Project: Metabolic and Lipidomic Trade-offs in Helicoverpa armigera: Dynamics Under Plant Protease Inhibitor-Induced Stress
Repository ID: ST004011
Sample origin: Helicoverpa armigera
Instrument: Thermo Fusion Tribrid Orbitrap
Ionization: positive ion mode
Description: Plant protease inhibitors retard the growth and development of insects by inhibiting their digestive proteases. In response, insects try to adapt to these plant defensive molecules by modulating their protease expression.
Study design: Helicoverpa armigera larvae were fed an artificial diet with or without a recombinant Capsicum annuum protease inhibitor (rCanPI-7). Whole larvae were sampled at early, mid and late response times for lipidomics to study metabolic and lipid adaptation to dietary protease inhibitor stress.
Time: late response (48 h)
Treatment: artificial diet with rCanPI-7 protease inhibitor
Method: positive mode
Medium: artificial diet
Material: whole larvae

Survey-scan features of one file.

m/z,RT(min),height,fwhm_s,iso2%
440.247,0.64,7.4e4,11,-
336.068,0.64,6.6e4,7,-
449.175,0.64,6.1e4,7,-
315.045,0.64,6.1e4,9,-
326.205,0.64,5.5e4,9,-
405.103,0.64,5.4e4,7,-
358.195,0.64,5.1e4,9,-
261.143,0.64,5.1e4,9,-
369.247,0.64,5.0e4,11,-
599.853,0.64,4.8e4,14,-
321.129,0.67,1.0e6,9,7
425.108,0.67,6.1e5,13,8
257.991,0.67,5.0e5,7,-
377.143,0.67,2.9e5,15,-
407.011,0.67,2.4e5,7,-
283.115,0.67,2.2e5,9,-
575.255,0.67,2.1e5,9,-
402.176,0.67,1.8e5,5,-
255.216,0.67,1.8e5,11,-
263.137,0.67,1.6e5,13,-
415.099,0.67,1.4e5,7,-
616.165,0.67,1.3e5,11,-
239.147,0.67,1.3e5,11,-
274.103,0.67,1.0e5,7,-
344.299,0.67,1.0e5,7,-
350.241,0.67,9.6e4,7,-
324.130,0.67,9.3e4,9,-
323.109,0.67,8.4e4,13,-
483.073,0.67,8.3e4,9,-
291.118,0.67,8.3e4,7,-
459.303,0.67,7.6e4,18,-
412.207,0.67,7.6e4,18,-
298.095,0.67,7.2e4,9,-
518.234,0.67,7.2e4,9,-
493.201,0.67,7.1e4,7,-
307.114,0.67,6.3e4,11,-
342.236,0.67,6.2e4,11,-
340.184,0.67,5.9e4,11,-
514.280,0.67,5.5e4,15,-
317.097,0.67,5.4e4,7,-
353.061,0.67,5.4e4,9,-
798.386,0.67,5.3e4,11,-
357.237,0.67,5.1e4,9,-
378.140,0.67,5.0e4,7,-
355.195,0.67,4.5e4,11,-
349.160,0.70,3.7e5,9,-
305.134,0.70,3.6e5,9,-
281.105,0.70,2.6e5,13,-
259.983,0.70,2.2e5,9,-
299.253,0.70,1.5e5,13,-
274.211,0.70,1.4e5,9,-
306.211,0.70,1.2e5,9,-
331.126,0.70,1.2e5,11,-
312.190,0.70,7.4e4,13,-
531.306,0.70,7.3e4,16,-
303.084,0.70,6.5e4,9,-
273.226,0.70,6.3e4,7,-
260.195,0.70,6.1e4,13,-
267.205,0.70,5.8e4,7,-
342.200,0.70,5.5e4,11,-
331.232,0.70,5.1e4,9,-
387.236,0.70,4.6e4,11,-
268.163,0.70,4.5e4,11,-
554.251,0.73,6.6e5,9,11
387.139,0.73,5.4e5,11,-
328.230,0.73,2.7e5,7,-
592.207,0.73,2.6e5,11,-
300.191,0.73,1.8e5,9,-
531.253,0.73,1.7e5,11,-
631.358,0.73,1.7e5,11,-
267.178,0.73,1.5e5,7,-
345.128,0.73,1.5e5,9,-
366.210,0.73,1.2e5,13,-
647.389,0.73,1.2e5,7,-
311.204,0.73,1.2e5,7,-
376.220,0.73,1.1e5,9,-
582.300,0.73,7.8e4,9,-
669.315,0.73,7.5e4,18,-
435.221,0.73,7.5e4,15,-
285.074,0.73,7.4e4,7,-
389.273,0.73,7.2e4,13,-
301.150,0.73,7.1e4,9,-
275.242,0.73,6.9e4,9,-
306.262,0.73,6.4e4,15,-
333.915,0.73,5.8e4,7,-
373.195,0.73,5.6e4,11,-
510.324,0.73,5.6e4,7,-
369.211,0.73,5.2e4,11,-
441.173,0.73,4.6e4,7,-
516.295,0.76,1.0e6,9,-
498.285,0.76,3.9e5,9,-
383.180,0.76,3.9e5,15,-
311.123,0.76,2.5e5,15,-
584.316,0.76,2.3e5,15,-
313.139,0.76,2.2e5,13,-
570.337,0.76,1.8e5,15,-
604.261,0.76,1.7e5,11,-
466.288,0.76,1.6e5,9,-
371.144,0.76,1.6e5,7,-
448.289,0.76,1.2e5,13,-
